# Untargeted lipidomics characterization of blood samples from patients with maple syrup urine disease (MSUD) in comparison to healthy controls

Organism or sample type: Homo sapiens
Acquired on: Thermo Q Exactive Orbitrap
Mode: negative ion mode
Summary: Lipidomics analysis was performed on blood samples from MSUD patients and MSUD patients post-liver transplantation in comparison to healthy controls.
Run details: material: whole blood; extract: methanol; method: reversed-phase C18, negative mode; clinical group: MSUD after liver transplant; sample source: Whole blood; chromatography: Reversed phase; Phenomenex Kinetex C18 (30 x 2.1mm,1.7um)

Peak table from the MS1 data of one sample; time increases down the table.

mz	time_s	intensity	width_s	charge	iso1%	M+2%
758.496	171	3.1e4	3	-	-	-
882.585	171	2.8e4	11	-	-	-
1171.101	171	2.6e4	5	-	-	-
989.513	171	2.5e4	5	-	-	-
283.280	171	2.4e4	9	-	-	-
289.129	171	2.1e4	14	-	-	-
345.156	171	1.9e4	6	-	-	-
702.597	171	1.8e4	5	-	-	-
163.060	171	1.6e4	6	-	-	-
708.482	172	1.8e5	3	1	48	-
858.586	172	1.5e5	6	1	49	-
852.481	172	6.9e4	3	-	-	-
617.419	172	5.7e4	4	-	-	-
825.548	172	3.8e4	13	-	-	-
902.613	172	3.2e4	8	1	61	-
729.490	172	2.9e4	4	-	-	-
768.519	172	2.8e4	7	-	-	-
560.476	172	2.8e4	7	-	-	-
577.483	172	2.2e4	13	-	-	-
162.048	172	1.5e4	7	-	-	-
756.518	173	1.5e5	5	1	44	-
941.518	173	1.1e5	4	1	49	-
621.437	173	9.7e4	3	-	-	-
376.297	173	9.1e4	16	-	-	-
1185.118	173	8.7e4	4	1	36	-
1188.091	173	7.3e4	4	-	-	-
804.517	173	6.8e4	6	1	57	-
1125.096	173	6.6e4	4	1	37	-
752.487	173	6.1e4	4	1	48	-
987.498	173	5.8e4	4	-	-	-
900.597	173	5.6e4	9	1	40	-
187.060	173	2.8e4	28	-	-	-
1285.078	173	2.7e4	3	-	-	-
131.034	173	1.9e4	12	-	-	-
259.082	173	1.7e4	4	-	-	-
431.139	174	1.5e5	2	-	-	-
824.508	174	1.2e5	4	1	49	-
641.592	174	1.1e5	3	-	-	-
657.496	174	8.3e4	3	-	-	-
1177.722	174	7.6e4	2	-	-	-
168.988	174	7.4e4	68	-	-	-
793.572	174	7.0e4	2	-	-	-
257.103	174	6.9e4	24	-	-	-
205.159	174	5.6e4	5	-	-	-
717.519	174	4.3e4	3	-	-	-
212.979	174	4.1e4	65	-	-	-
734.499	174	3.0e4	2	-	-	-
615.360	174	2.4e4	12	-	-	-
317.161	174	1.7e4	5	-	-	-
834.584	174	1.8e5	7	1	46	17
643.435	174	1.4e5	3	1	48	-
650.477	174	1.3e5	3	1	36	-
1197.711	174	5.8e4	2	-	-	-
728.488	174	5.6e4	6	-	-	-
805.439	174	5.3e4	2	-	-	-
443.247	174	5.1e4	3	-	-	-
336.328	174	3.3e4	2	-	-	-
667.435	174	3.1e4	4	-	-	-
396.348	175	1.0e5	2	-	-	-
907.535	175	1.0e5	4	1	62	-
769.503	175	8.9e4	5	-	-	-
714.508	175	3.2e4	2	-	-	-
855.561	175	2.8e4	6	-	-	-
510.365	175	2.0e4	5	-	-	-
136.075	175	1.9e4	27	-	-	-
967.528	175	1.3e5	7	1	41	-
828.481	175	7.4e4	4	1	42	-
546.393	175	6.7e4	3	-	-	-
495.303	175	3.5e4	5	-	-	-
742.503	175	3.4e4	10	-	-	-
173.117	175	3.3e4	54	-	-	-
255.222	175	3.0e4	16	-	-	-
801.546	175	2.4e4	13	-	-	-
219.087	175	2.1e4	15	-	-	-
411.384	175	2.1e4	4	-	-	-
343.213	175	1.8e4	5	-	-	-
287.150	175	1.7e4	9	-	-	-
616.471	176	1.0e5	3	-	-	-
732.517	176	9.6e4	3	1	42	-
939.523	176	8.8e4	2	-	-	-
732.482	176	5.5e4	3	-	-	-
1153.091	176	5.0e4	4	-	-	-
195.138	176	1.6e4	9	-	-	-
749.545	177	1.3e5	3	-	-	-
236.078	177	1.2e5	26	-	-	-
136.890	177	6.4e4	10	-	-	-
559.473	177	6.1e4	9	-	-	-
738.508	177	5.7e4	5	-	-	-
614.359	177	5.6e4	13	-	-	-
221.081	177	4.3e4	13	-	-	-
212.129	177	3.7e4	14	-	-	-
353.200	177	3.4e4	10	-	-	-
201.113	177	3.4e4	44	-	-	-
301.129	177	2.7e4	17	-	-	-
183.065	177	2.5e4	22	-	-	-
291.200	177	2.4e4	5	-	-	-
225.186	177	2.4e4	3	-	-	-
255.124	177	2.1e4	17	-	-	-
226.144	177	2.1e4	5	-	-	-
135.893	177	2.0e4	4	-	-	-
363.327	178	1.7e5	3	-	-	-
764.524	178	1.2e5	11	1	52	-
730.503	178	8.9e4	12	1	47	-
505.333	178	8.6e4	4	-	-	-
365.164	178	8.0e4	26	-	-	-
861.502	178	7.3e4	2	-	-	-
758.533	178	7.1e4	9	1	50	-
762.507	178	6.4e4	7	1	50	-
651.448	178	5.1e4	2	-	-	-
239.096	178	4.9e4	24	-	-	-
788.522	178	4.4e4	7	-	-	-
243.124	178	3.9e4	39	-	-	-
537.489	178	3.7e4	3	-	-	-
257.139	178	3.7e4	12	-	-	-
771.930	178	3.6e4	3	-	-	-
729.627	178	3.1e4	3	-	-	-
213.113	178	2.8e4	21	-	-	-
331.176	178	2.7e4	3	-	-	-
213.076	178	2.5e4	17	-	-	-
404.268	178	2.3e4	5	-	-	-
287.114	178	2.2e4	14	-	-	-
171.065	178	2.0e4	4	-	-	-
860.600	178	1.4e5	5	1	52	20
1039.545	178	1.1e5	2	1	43	-
746.554	178	8.6e4	3	-	-	-
796.435	178	6.7e4	3	2	79	-
1324.151	178	5.7e4	3	-	-	-
227.165	178	5.3e4	41	-	-	-
211.133	178	4.9e4	63	-	-	-
417.340	178	4.5e4	15	-	-	-
1026.536	178	4.4e4	2	-	-	-
241.108	178	4.3e4	35	-	-	-
611.383	178	3.6e4	10	-	-	-
625.399	178	3.1e4	8	-	-	-
1041.048	178	3.1e4	2	-	-	-
943.528	178	3.0e4	7	-	-	-
702.596	178	3.0e4	4	-	-	-
225.113	178	2.9e4	24	-	-	-
207.012	178	2.7e4	6	-	-	-
569.282	178	2.6e4	4	-	-	-
309.153	178	2.1e4	3	-	-	-
775.561	179	1.5e5	3	1	50	-
745.506	179	1.0e5	3	1	68	34
471.262	179	9.1e4	5	2	49	-
790.503	179	9.0e4	3	1	50	-
619.434	179	7.7e4	3	1	37	-
496.270	179	6.3e4	3	-	-	-
890.505	179	6.0e4	3	1	69	-
846.471	179	5.9e4	3	1	49	-
666.473	179	5.7e4	3	-	-	-
924.453	179	5.4e4	3	1	81	78
658.446	179	4.6e4	2	-	-	-
912.498	179	3.9e4	3	-	-	-
299.259	179	3.1e4	20	-	-	-
285.134	179	2.4e4	14	-	-	-
884.603	179	2.2e4	8	-	-	-
164.071	179	2.1e4	5	-	-	-
820.513	179	1.4e5	3	1	76	-
908.439	179	9.1e4	3	-	-	-
521.384	179	6.8e4	3	-	-	-
309.174	179	4.5e4	16	-	-	-
150.001	179	3.9e4	72	-	-	-
240.058	179	3.6e4	3	-	-	-
716.523	179	3.4e4	3	-	-	-
153.091	179	3.2e4	46	-	-	-
403.000	179	3.0e4	5	-	-	-
315.145	179	2.9e4	16	-	-	-
229.144	179	2.8e4	47	-	-	-
202.130	179	2.8e4	3	-	-	-
229.108	179	2.6e4	42	-	-	-
510.364	179	2.4e4	2	-	-	-
298.247	179	2.3e4	5	-	-	-
485.003	179	2.2e4	2	-	-	-
313.239	179	1.9e4	7	-	-	-
885.670	180	9.1e4	3	1	58	-
766.503	180	8.9e4	2	-	-	-
507.478	180	6.9e4	2	-	-	-
536.381	180	6.9e4	10	-	-	-
425.185	180	4.2e4	13	-	-	-
846.526	180	3.4e4	4	-	-	-
187.133	180	3.1e4	23	-	-	-
611.453	180	2.8e4	3	-	-	-
214.152	180	2.5e4	13	-	-	-
191.107	180	2.2e4	5	-	-	-
847.533	180	1.1e5	2	-	-	-
771.520	180	1.0e5	2	-	-	-
227.128	180	4.2e4	45	-	-	-
561.488	180	4.1e4	4	-	-	-
199.097	180	3.7e4	45	-	-	-
428.874	180	2.2e4	6	-	-	-
450.296	181	7.5e4	14	-	-	-
950.473	182	1.1e5	4	-	-	-
887.683	182	9.0e4	6	-	-	-
934.452	182	7.5e4	5	-	-	-
1487.079	183	1.3e5	4	-	-	-
703.472	183	1.1e5	5	1	70	-
848.487	184	1.4e5	3	1	54	-
202.885	184	1.4e5	3	-	-	-
305.023	184	1.0e5	7	-	-	-
596.471	184	9.8e4	3	-	-	-
